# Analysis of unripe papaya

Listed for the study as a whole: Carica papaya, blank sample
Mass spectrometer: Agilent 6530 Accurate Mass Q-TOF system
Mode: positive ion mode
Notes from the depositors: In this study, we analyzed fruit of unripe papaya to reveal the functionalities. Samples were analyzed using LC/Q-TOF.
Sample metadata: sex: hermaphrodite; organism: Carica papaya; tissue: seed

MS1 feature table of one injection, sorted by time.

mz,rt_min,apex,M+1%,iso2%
129.022,10.04,1.2e3,-,-
182.979,10.05,1.8e3,-,-
169.049,10.05,1.2e3,-,-
153.031,10.07,1.2e3,-,-
116.052,10.09,1.2e3,-,-
157.999,10.13,2.0e3,-,-
182.975,10.14,1.8e3,-,-
96.960,10.17,1.8e3,-,-
129.020,10.17,1.2e3,-,-
140.954,10.17,1.3e3,-,-
232.977,10.18,1.2e3,-,-
223.986,10.18,1.4e3,-,-
158.000,10.26,1.9e3,-,-
140.953,10.27,1.8e3,-,-
133.065,10.31,1.2e3,-,-
254.063,10.31,1.3e3,-,-
182.978,10.32,1.9e3,-,-
232.975,10.36,1.2e3,-,-
153.947,10.39,1.5e3,-,-
142.999,10.42,3.0e3,-,-
129.021,10.42,1.2e3,-,-
158.000,10.47,1.9e3,-,-
185.063,10.48,1.2e3,-,-
129.022,10.49,1.2e3,-,-
223.986,10.56,1.4e3,-,-
142.999,10.65,2.8e3,-,-
140.953,10.68,1.7e3,-,-
130.964,10.69,2.1e3,-,-
140.956,10.70,1.3e3,-,-
128.951,10.72,1.4e3,-,-
140.953,10.79,1.7e3,-,-
133.065,10.79,1.3e3,-,-
149.041,10.80,1.2e3,-,-
157.999,10.86,1.9e3,-,-
175.974,10.86,1.4e3,-,-
182.978,10.87,2.1e3,-,-
169.050,10.87,1.3e3,-,-
140.955,10.90,1.3e3,-,-
128.949,10.92,1.4e3,-,-
223.988,10.93,1.2e3,-,-
111.009,10.95,3.0e3,-,-
112.005,10.96,3.2e3,-,-
143.001,10.96,2.3e3,-,-
129.023,10.99,1.3e3,-,-
175.974,11.00,1.5e3,-,-
130.964,11.01,1.7e3,-,-
182.974,11.02,1.8e3,-,-
116.050,11.02,1.2e3,-,-
157.999,11.04,2.0e3,-,-
185.062,11.05,1.4e3,-,-
152.035,11.08,1.7e3,-,-
140.953,11.12,1.6e3,-,-
185.066,11.12,1.2e3,-,-
182.978,11.14,2.0e3,-,-
66.019,11.16,1.5e3,-,-
182.978,11.21,1.6e3,-,-
152.034,11.21,2.0e3,-,-
175.974,11.22,1.4e3,-,-
129.020,11.23,1.4e3,-,-
182.979,11.24,1.7e3,-,-
140.957,11.24,1.4e3,-,-
153.031,11.30,1.5e3,-,-
128.950,11.31,1.4e3,-,-
182.979,11.33,1.9e3,-,-
152.038,11.35,1.3e3,-,-
116.051,11.35,1.2e3,-,-
157.999,11.36,1.8e3,-,-
140.956,11.38,1.5e3,-,-
116.052,11.41,1.2e3,-,-
151.948,11.42,2.6e3,-,-
142.999,11.42,2.9e3,-,-
232.978,11.42,1.6e3,-,-
186.955,11.46,1.2e3,-,-
133.066,11.50,1.6e3,-,-
140.954,11.51,1.5e3,-,-
232.980,11.53,1.4e3,-,-
223.986,11.54,1.4e3,-,-
158.000,11.55,1.8e3,-,-
149.042,11.57,1.5e3,-,-
129.019,11.58,1.2e3,-,-
130.965,11.61,1.9e3,-,-
143.002,11.63,2.1e3,-,-
152.040,11.64,1.3e3,-,-
128.024,11.65,1.8e3,-,-
140.957,11.65,1.4e3,-,-
152.036,11.67,1.7e3,-,-
128.023,11.70,1.5e3,-,-
232.978,11.71,1.7e3,-,-
140.956,11.71,1.5e3,-,-
223.987,11.72,1.2e3,-,-
129.023,11.73,1.5e3,-,-
153.948,11.75,1.7e3,-,-
140.954,11.76,1.3e3,-,-
142.960,11.77,1.3e3,-,-
182.978,11.78,2.1e3,-,-
232.978,11.79,1.6e3,-,-
153.946,11.79,1.3e3,-,-
97.968,11.79,3.8e3,-,-
152.035,11.79,1.5e3,-,-
223.987,11.79,1.2e3,-,-
112.006,11.80,3.2e3,-,-
140.954,11.81,1.3e3,-,-
152.038,11.81,1.2e3,-,-
140.955,11.85,1.6e3,-,-
175.975,11.85,1.2e3,-,-
153.946,11.86,1.3e3,-,-
133.067,11.87,1.7e3,-,-
122.963,11.89,1.7e3,-,-
158.000,11.91,1.8e3,-,-
129.020,11.92,1.6e3,-,-
130.964,11.93,1.7e3,-,-
153.948,11.95,1.3e3,-,-
122.965,11.97,1.2e3,-,-
133.066,11.97,1.7e3,-,-
182.981,11.98,2.1e3,-,-
129.020,11.98,1.2e3,-,-
157.998,11.99,1.6e3,-,-
182.976,12.00,1.8e3,-,-
223.986,12.00,1.2e3,-,-
153.031,12.00,1.3e3,-,-
232.977,12.01,2.0e3,-,-
143.000,12.02,3.1e3,-,-
129.020,12.02,1.2e3,-,-
116.050,12.03,1.3e3,-,-
182.980,12.04,1.8e3,-,-
157.999,12.04,1.4e3,-,-
116.053,12.05,1.6e3,-,-
182.975,12.06,1.6e3,-,-
152.036,12.08,1.8e3,-,-
185.064,12.08,1.3e3,-,-
96.961,12.09,2.0e3,-,-
129.019,12.09,1.3e3,-,-
140.954,12.09,1.7e3,-,-
153.948,12.11,1.7e3,-,-
232.981,12.12,1.5e3,-,-
68.982,12.16,1.3e3,-,-
153.032,12.16,1.2e3,-,-
129.020,12.18,1.2e3,-,-
232.978,12.19,1.7e3,-,-
128.951,12.22,1.6e3,-,-
182.975,12.22,1.5e3,-,-
158.000,12.24,1.8e3,-,-
169.049,12.27,1.2e3,-,-
149.043,12.28,2.4e3,-,-
175.974,12.29,1.3e3,-,-
182.977,12.34,1.7e3,-,-
153.948,12.39,1.7e3,-,-
133.067,12.47,1.6e3,-,-
153.033,12.49,1.2e3,-,-
182.977,12.51,1.7e3,-,-
143.959,12.52,1.2e3,-,-
232.977,12.53,1.8e3,-,-
116.052,12.53,1.5e3,-,-
223.986,12.54,1.6e3,-,-
232.981,12.55,1.3e3,-,-
231.168,12.56,1.9e3,-,-
231.172,12.57,1.6e3,-,-
151.948,12.57,2.0e3,-,-
182.976,12.59,1.7e3,-,-
140.954,12.61,1.6e3,-,-
158.000,12.62,1.7e3,-,-
112.006,12.63,2.6e3,-,-
153.948,12.64,1.5e3,-,-
128.950,12.67,1.9e3,-,-
158.001,12.69,1.4e3,-,-
152.036,12.70,1.6e3,-,-
116.052,12.70,1.2e3,-,-
182.977,12.73,1.8e3,-,-
129.021,12.74,1.3e3,-,-
182.974,12.75,1.3e3,-,-
128.951,12.76,1.3e3,-,-
153.032,12.77,1.2e3,-,-
232.981,12.78,1.5e3,-,-
128.025,12.78,1.4e3,-,-
158.002,12.81,1.4e3,-,-
232.977,12.83,1.7e3,-,-
182.974,12.84,1.5e3,-,-
175.975,12.85,1.2e3,-,-
128.023,12.87,1.6e3,-,-
140.954,12.87,1.3e3,-,-
367.148,12.94,2.7e3,-,-
130.964,12.99,1.6e3,-,-
207.111,13.03,1.2e3,-,-
182.974,13.05,1.5e3,-,-
223.986,13.07,1.5e3,-,-
128.952,13.09,1.3e3,-,-
223.985,13.10,1.5e3,-,-
140.953,13.10,1.5e3,-,-
232.978,13.11,1.2e3,-,-
230.172,13.14,1.4e3,-,-
128.024,13.17,1.6e3,-,-
182.979,13.17,1.5e3,-,-
140.952,13.17,1.5e3,-,-
182.975,13.19,1.5e3,-,-
140.953,13.22,1.6e3,-,-
114.090,13.27,3.6e3,-,-
223.987,13.27,1.5e3,-,-
128.950,13.27,1.2e3,-,-
153.948,13.28,1.4e3,-,-
182.976,13.28,1.3e3,-,-
140.954,13.32,1.6e3,-,-
135.101,13.36,1.2e3,-,-
384.246,13.40,2.4e3,-,-
140.953,13.40,1.4e3,-,-
182.976,13.41,1.5e3,-,-
185.064,13.41,1.3e3,-,-
152.035,13.45,1.6e3,-,-
182.976,13.46,1.3e3,-,-
192.064,13.46,1.6e3,-,-
580.290,13.47,1.2e3,-,-
229.152,13.49,1.8e3,-,-
135.100,13.50,1.2e3,-,-
180.085,13.51,1.2e3,-,-
652.175,13.52,1.2e3,51,-
391.204,13.52,1.2e3,-,-
279.083,13.53,1.7e3,-,-
206.051,13.53,1.4e3,-,-
143.007,13.53,2.4e3,-,-
489.121,13.53,1.4e3,-,-
145.048,13.53,3.7e3,-,-
170.042,13.53,1.5e3,-,-
128.025,13.53,1.4e3,-,-
198.563,13.53,1.3e3,-,-
198.061,13.54,2.8e3,-,-
651.177,13.54,2.3e3,-,-
148.074,13.54,2.2e3,-,-
190.054,13.54,1.3e3,-,-
85.028,13.54,1.9e3,-,-
346.147,13.54,1.8e3,-,-
158.000,13.54,1.6e3,-,-
189.554,13.55,3.2e3,-,-
489.116,13.55,1.5e3,-,-
652.182,13.55,1.2e3,-,-
135.099,13.56,1.3e3,-,-
153.044,13.56,1.2e3,-,-
399.056,13.56,1.8e3,-,-
334.136,13.57,2.1e3,-,-
170.042,13.57,1.5e3,-,-
147.040,13.58,1.4e3,-,-
434.234,13.60,2.8e3,-,-
136.060,13.61,2.9e3,-,-
143.003,13.61,2.1e3,-,-
300.092,13.61,2.0e3,-,-
170.046,13.61,1.3e3,-,-
130.964,13.62,1.3e3,-,-
117.090,13.68,1.2e3,-,-
144.079,13.73,1.3e3,-,-
146.059,13.74,2.3e3,-,-
273.068,13.75,1.2e3,-,-
159.090,13.75,1.8e3,-,-
130.964,13.81,1.4e3,-,-
128.022,13.81,1.2e3,-,-
153.948,13.85,1.2e3,-,-
274.198,13.88,2.3e3,-,-
140.952,13.92,1.2e3,-,-
182.975,13.93,1.2e3,-,-
129.018,13.93,1.4e3,-,-
223.987,13.95,1.5e3,-,-
158.002,14.02,1.4e3,-,-
355.111,14.02,1.4e3,-,-
140.953,14.04,1.3e3,-,-
391.204,14.05,1.2e3,-,-
218.100,14.07,1.8e3,-,-
128.023,14.07,1.4e3,-,-
158.000,14.11,1.5e3,-,-
152.038,14.12,1.5e3,-,-
128.024,14.13,1.3e3,-,-
153.948,14.16,1.2e3,-,-
182.974,14.17,1.3e3,-,-
142.999,14.17,2.5e3,-,-
182.971,14.19,1.5e3,-,-
284.071,14.20,1.3e3,-,-
128.024,14.20,1.3e3,-,-
59.049,14.21,2.9e3,-,-
223.986,14.25,1.5e3,-,-
111.009,14.26,2.1e3,-,-
231.168,14.26,2.8e3,-,-
96.961,14.26,1.2e3,-,-
135.100,14.27,2.0e3,-,-
140.951,14.27,1.2e3,-,-
182.972,14.27,1.2e3,-,-
117.090,14.27,1.5e3,-,-
158.000,14.29,1.4e3,-,-
140.953,14.29,1.5e3,-,-
122.963,14.29,2.2e3,-,-
157.082,14.30,1.5e3,-,-
256.187,14.30,1.8e3,-,-
420.245,14.33,3.5e3,-,-
158.001,14.33,1.8e3,-,-
420.251,14.34,3.6e3,14,-
143.002,14.34,1.8e3,-,-
182.973,14.36,1.2e3,-,-
151.949,14.37,1.4e3,-,-
595.139,14.39,1.4e3,-,-
157.998,14.39,1.3e3,-,-
182.972,14.48,1.2e3,-,-
418.399,14.49,1.6e3,-,-
256.184,14.50,1.3e3,-,-
151.948,14.53,1.5e3,-,-
130.963,14.53,1.4e3,-,-
155.152,14.55,1.7e3,-,-
182.973,14.56,1.4e3,-,-
223.986,14.57,1.8e3,-,-
182.967,14.63,1.2e3,-,-
300.197,14.65,1.2e3,-,-
157.999,14.66,1.4e3,-,-
96.961,14.69,1.3e3,-,-
152.035,14.69,1.2e3,-,-
272.184,14.70,1.3e3,-,-
129.020,14.71,1.2e3,-,-
351.100,14.72,3.0e3,-,-
176.046,14.73,1.9e3,29,-
167.068,14.73,1.8e3,-,-
367.073,14.73,2.1e3,-,-
221.125,14.78,2.0e3,-,-
128.023,14.78,1.2e3,-,-
152.035,14.83,1.2e3,-,-
153.948,14.83,1.2e3,-,-
385.231,14.85,1.2e3,-,-
412.277,14.89,1.7e3,-,-
149.043,14.89,1.2e3,-,-
182.968,14.90,1.3e3,-,-
412.274,14.90,1.5e3,-,-
277.150,14.93,1.9e3,-,-
312.162,14.97,3.8e3,18,-
152.035,14.97,1.3e3,-,-
295.136,14.97,1.4e3,-,-
130.963,14.99,1.3e3,-,-
140.952,14.99,1.2e3,-,-
139.038,15.00,1.4e3,-,-
182.970,15.04,1.3e3,-,-
158.000,15.06,1.7e3,-,-
143.000,15.07,2.4e3,-,-
300.197,15.14,1.2e3,-,-
130.963,15.16,1.2e3,-,-
131.161,15.17,1.3e3,-,-
140.952,15.22,1.3e3,-,-
128.023,15.22,1.3e3,-,-
130.966,15.29,1.3e3,-,-
182.976,15.30,1.2e3,-,-
223.987,15.31,1.8e3,-,-
254.175,15.32,2.4e3,-,-
158.001,15.32,1.5e3,-,-
152.036,15.36,1.3e3,-,-
158.003,15.40,1.3e3,-,-
149.955,15.41,1.7e3,-,-
223.989,15.45,1.4e3,-,-
182.970,15.46,1.2e3,-,-
151.948,15.46,1.4e3,-,-
245.184,15.46,1.2e3,-,-
130.963,15.48,1.3e3,-,-
397.142,15.50,3.8e3,27,-
413.117,15.50,2.4e3,22,-
237.066,15.51,1.7e3,-,-
158.001,15.51,1.6e3,-,-
152.068,15.58,3.6e3,-,-
336.101,15.58,2.3e3,-,-
182.971,15.58,1.2e3,-,-
314.121,15.58,1.7e3,-,-
151.948,15.59,1.4e3,-,-
128.023,15.61,1.3e3,-,-
143.000,15.62,2.5e3,-,-
314.119,15.62,1.3e3,-,-
182.971,15.63,1.2e3,-,-
404.151,15.66,1.4e3,-,-
114.090,15.68,2.2e3,-,-
225.072,15.68,1.3e3,-,-
192.062,15.69,2.9e3,-,-
146.058,15.69,1.2e3,-,-
255.937,15.69,1.2e3,-,-
530.108,15.70,1.2e3,-,-
344.224,15.70,3.6e3,23,-
508.123,15.71,2.0e3,29,-
283.072,15.74,3.3e3,20,-
392.071,15.75,2.1e3,-,-
192.063,15.76,3.7e3,-,-
238.177,15.83,2.2e3,-,-
214.045,15.84,1.3e3,-,-
206.058,15.85,2.7e3,33,-
208.131,15.85,2.3e3,-,-
167.069,15.85,2.4e3,-,-
209.081,15.85,1.6e3,-,-
427.095,15.85,2.1e3,33,-
411.122,15.86,3.4e3,-,-
182.974,15.86,1.2e3,-,-
137.058,15.87,1.4e3,-,-
209.077,15.87,1.4e3,-,-
321.092,15.88,1.3e3,-,-
288.141,15.89,2.3e3,-,-
128.024,15.89,1.2e3,-,-
293.097,15.89,1.2e3,-,-
309.070,15.89,1.2e3,-,-
140.952,15.90,1.4e3,-,-
111.009,15.90,2.3e3,-,-
316.209,15.95,2.6e3,-,-
579.144,15.99,2.2e3,-,-
97.968,15.99,1.8e3,-,-
246.176,16.00,2.5e3,35,-
491.344,16.00,1.5e3,-,-
158.001,16.01,1.8e3,-,-
